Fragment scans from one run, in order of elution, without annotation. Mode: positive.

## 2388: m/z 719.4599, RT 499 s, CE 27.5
72.9557; 70 / 91.9510; 797 / 146.9825; 415
184.0741; 999 / 198.7861; 73 / 298.1558; 79
563.7318; 90 / 595.4700; 243 / 642.0097; 92

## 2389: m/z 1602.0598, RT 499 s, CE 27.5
119.6950; 136 / 125.4274; 130 / 129.7868; 129
146.9824; 456 / 152.0922; 194 / 157.9430; 221
160.6194; 154 / 184.0741; 897 / 197.4974; 204
246.7728; 207 / 382.5944; 244 / 383.5021; 233
595.4750; 806 / 719.4739; 726 / 778.5443; 999
965.3897; 260 / 1438.3992; 331 / 1493.4631; 322

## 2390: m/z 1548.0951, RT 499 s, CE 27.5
143.1710; 113 / 146.9818; 529 / 167.4389; 122
184.0736; 999 / 184.0868; 128 / 217.9729; 188
229.8505; 142 / 251.7404; 143 / 320.5467; 175
462.0248; 254 / 475.9198; 192 / 583.4786; 380
595.4737; 527 / 621.4907; 414 / 654.0497; 202

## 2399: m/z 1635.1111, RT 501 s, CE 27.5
146.9823; 264 / 184.0740; 23 / 198.0901; 48
513.2471; 28 / 623.5073; 101 / 624.5096; 74
644.5443; 52 / 645.4871; 999 / 646.4908; 658
769.4807; 354 / 770.4832; 236 / 828.5541; 161
829.5599; 140

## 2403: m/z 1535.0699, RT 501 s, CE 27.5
125.0001; 84 / 146.9821; 259 / 184.0741; 999
195.8590; 46 / 198.0898; 59 / 204.0096; 43
293.9951; 40 / 363.9990; 49 / 491.5787; 53
536.9988; 59 / 542.4924; 130 / 543.4965; 111
544.4960; 52 / 595.4714; 259 / 596.4723; 177
629.6360; 45 / 666.4765; 60 / 667.4871; 70
668.4852; 59 / 719.4573; 123 / 778.5292; 61
779.5423; 62

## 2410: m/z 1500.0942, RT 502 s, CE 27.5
120.1896; 56 / 184.0740; 999 / 331.5714; 83
381.5006; 64 / 550.4840; 73 / 590.0308; 78
1192.7554; 343 / 1379.6418; 85

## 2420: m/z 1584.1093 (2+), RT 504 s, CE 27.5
513.2430; 36 / 542.4920; 320 / 543.4963; 167
595.4723; 176 / 623.5030; 90 / 624.5065; 36
645.4875; 999 / 646.4902; 411 / 647.4948; 86
666.4854; 384 / 667.4906; 177 / 668.4961; 33
719.4658; 133 / 725.5599; 213 / 726.5630; 131
769.4798; 547 / 770.4814; 247 / 771.4867; 47
778.5378; 170 / 828.5530; 552 / 829.5566; 301
830.5630; 82

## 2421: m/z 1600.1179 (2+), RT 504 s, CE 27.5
420.9130; 148 / 429.3487; 176 / 431.7201; 171
542.4933; 538 / 543.4990; 292 / 553.8452; 154
645.4857; 999 / 646.4937; 698 / 666.4903; 555
667.4877; 230 / 725.5547; 359 / 726.5618; 337
769.4796; 583 / 770.4880; 363 / 806.5699; 222
828.5521; 716 / 829.5630; 430 / 1113.3488; 182
2732.6748; 213

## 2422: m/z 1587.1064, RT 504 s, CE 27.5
124.9997; 34 / 146.9821; 47 / 169.7905; 24
178.7124; 20 / 180.8437; 22 / 184.0740; 999
185.0767; 52 / 198.0910; 46 / 207.2226; 26
246.4340; 26 / 325.7158; 25 / 542.4912; 55
596.4782; 54 / 645.4923; 73 / 646.4931; 82
666.4832; 49 / 728.2328; 34 / 770.4760; 45
935.1678; 42 / 1177.4120; 33 / 1449.7917; 39

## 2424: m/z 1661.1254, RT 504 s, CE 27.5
135.3258; 121 / 144.5314; 128 / 146.9820; 457
153.4473; 141 / 184.0735; 217 / 192.5590; 161
237.1606; 164 / 250.2580; 160 / 435.0014; 207
571.0499; 212 / 645.4945; 999 / 646.4944; 643
671.5048; 911 / 672.5065; 547 / 769.4827; 322
795.5092; 268 / 807.3495; 206 / 828.5485; 308
847.6357; 208 / 856.3651; 230 / 1346.5769; 261

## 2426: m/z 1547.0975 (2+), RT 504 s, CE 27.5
303.1999; 420 / 468.2887; 500 / 542.4950; 866
645.4779; 776 / 666.4804; 999 / 725.5558; 938
769.4802; 646 / 785.4603; 755 / 806.5757; 711
828.5581; 897 / 839.5175; 687 / 3089.1289; 751

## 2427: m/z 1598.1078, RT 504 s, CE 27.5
146.9818; 225 / 147.6447; 74 / 165.2815; 90
175.0133; 76 / 176.5637; 75 / 184.0740; 999
223.8003; 97 / 243.8561; 93 / 259.9424; 100
271.0772; 103 / 331.5234; 102 / 377.5733; 123
609.4771; 141 / 645.4896; 517 / 707.3638; 126
769.4767; 233 / 804.5352; 142

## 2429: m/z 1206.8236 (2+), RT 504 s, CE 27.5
170.7192; 174 / 223.7119; 162 / 595.4754; 237
613.5614; 251 / 645.4897; 999 / 646.4902; 483
676.6334; 276 / 765.8481; 223 / 769.4828; 565
828.5609; 261

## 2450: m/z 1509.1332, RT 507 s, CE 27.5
125.0002; 36 / 184.0739; 999

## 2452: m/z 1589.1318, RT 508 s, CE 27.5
125.0001; 33 / 184.0740; 999 / 185.0776; 59
198.0899; 27 / 550.3339; 21

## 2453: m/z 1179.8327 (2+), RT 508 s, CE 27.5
198.0894; 47 / 513.2419; 26 / 542.4083; 31
542.4927; 700 / 543.4974; 163 / 623.5063; 87
624.5086; 53 / 645.4876; 999 / 646.4893; 261
666.4863; 694 / 667.4918; 172 / 705.8339; 23
710.8927; 23 / 725.5580; 284 / 726.5624; 83
769.4804; 528 / 770.4818; 157 / 823.4747; 23
828.5560; 423 / 829.5565; 109 / 1490.5135; 26

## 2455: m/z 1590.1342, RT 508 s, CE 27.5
125.0000; 27 / 184.0739; 999 / 185.0775; 109
198.0898; 22

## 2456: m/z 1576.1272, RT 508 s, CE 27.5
124.9997; 26 / 184.0739; 999 / 198.0894; 24
806.5747; 28 / 1476.5571; 21

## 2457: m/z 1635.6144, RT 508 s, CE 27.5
146.9822; 266 / 184.0741; 30 / 198.0895; 43
441.2385; 20 / 513.2389; 39 / 623.5040; 96
624.5097; 78 / 645.4877; 999 / 646.4908; 758
647.4930; 47 / 769.4810; 319 / 770.4842; 287
828.5542; 178 / 829.5564; 158

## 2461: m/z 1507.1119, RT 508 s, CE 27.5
117.4769; 170 / 146.9818; 406 / 148.2624; 166
184.0736; 291 / 391.5349; 177 / 542.4898; 999
621.4920; 222 / 645.4834; 223 / 666.4839; 857
725.5533; 329 / 779.5693; 179 / 1212.6440; 192
1490.1906; 199

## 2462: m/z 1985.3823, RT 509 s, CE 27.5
146.9816; 154 / 184.0737; 314 / 186.2975; 41
198.0896; 83 / 218.3029; 43 / 542.4937; 475
623.5057; 166 / 645.4879; 999 / 646.4927; 70
666.4825; 393 / 725.5625; 130 / 769.4827; 497
828.5532; 393 / 829.5552; 101

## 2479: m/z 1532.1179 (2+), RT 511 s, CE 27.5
542.4924; 771 / 543.4963; 385 / 623.5049; 54
624.5130; 34 / 645.3802; 21 / 645.4881; 549
646.4915; 329 / 666.4852; 999 / 667.3734; 21
667.4889; 529 / 725.5595; 544 / 726.5633; 370
769.4799; 338 / 770.4835; 237 / 828.5540; 350
829.5570; 248

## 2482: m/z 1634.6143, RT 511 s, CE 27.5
146.9823; 146 / 198.0894; 35 / 513.2393; 28
623.5063; 106 / 645.4875; 999 / 646.4918; 94
769.4800; 358 / 770.4861; 40 / 828.5536; 179

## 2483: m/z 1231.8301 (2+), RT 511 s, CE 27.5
198.0893; 22 / 275.1682; 20 / 493.4117; 20
513.2361; 25 / 623.5104; 110 / 624.5134; 35
645.4874; 999 / 646.4905; 291 / 647.4983; 27
662.1644; 24 / 769.4803; 486 / 770.4821; 165
828.5560; 363 / 829.5586; 142 / 939.8981; 26
1688.7369; 28 / 1689.7830; 27 / 2041.9749; 30
2197.8813; 37

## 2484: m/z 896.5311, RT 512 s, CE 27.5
86.0966; 279 / 91.9498; 104 / 146.9822; 476
233.7432; 36 / 272.9279; 38 / 432.1544; 40
586.0806; 46 / 623.5021; 98 / 645.4885; 999
769.4816; 333 / 828.5439; 110

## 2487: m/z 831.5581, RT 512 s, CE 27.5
86.0967; 150 / 91.9528; 50 / 125.0009; 22
146.9823; 240 / 148.9869; 25 / 184.0740; 999
185.0771; 24 / 626.5176; 34 / 646.4860; 40
647.4937; 41 / 648.4996; 176 / 772.4777; 25

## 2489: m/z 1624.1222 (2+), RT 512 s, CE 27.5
229.2628; 87 / 346.8838; 105 / 550.3364; 134
623.5122; 136 / 645.4864; 999 / 646.4936; 406
666.4877; 134 / 725.5693; 125 / 769.4833; 451
770.4825; 227 / 828.5493; 559 / 829.5598; 187
958.0991; 143 / 1429.7146; 155 / 1820.0826; 140

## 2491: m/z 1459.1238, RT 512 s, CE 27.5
133.8283; 38 / 182.7921; 36 / 184.0739; 999
287.8030; 41

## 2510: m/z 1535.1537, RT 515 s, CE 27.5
125.0005; 32 / 146.9817; 37 / 184.0739; 999
645.4847; 28

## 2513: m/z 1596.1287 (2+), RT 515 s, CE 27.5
523.0579; 115 / 542.4957; 445 / 559.5155; 119
577.5691; 170 / 645.4868; 999 / 646.4853; 158
666.4850; 829 / 667.4893; 242 / 671.5038; 348
701.5603; 271 / 702.5663; 140 / 725.5642; 437
726.5686; 165 / 761.6490; 140 / 769.4818; 534
770.4946; 194 / 795.4973; 302 / 828.5516; 576
829.5637; 145 / 854.5732; 326 / 855.5696; 140
1311.9203; 137

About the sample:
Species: Mus musculus
Acquired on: Thermo Q Exactive Orbitrap
Material: blood plasma
Medium: high-fat diet
Treatment: vehicle
Sample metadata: chromatography: Reversed phase; Thermo Acclaim C30 (150 x 2.1mm,3um); sample source: Plasma; diet: HFD
Dataset: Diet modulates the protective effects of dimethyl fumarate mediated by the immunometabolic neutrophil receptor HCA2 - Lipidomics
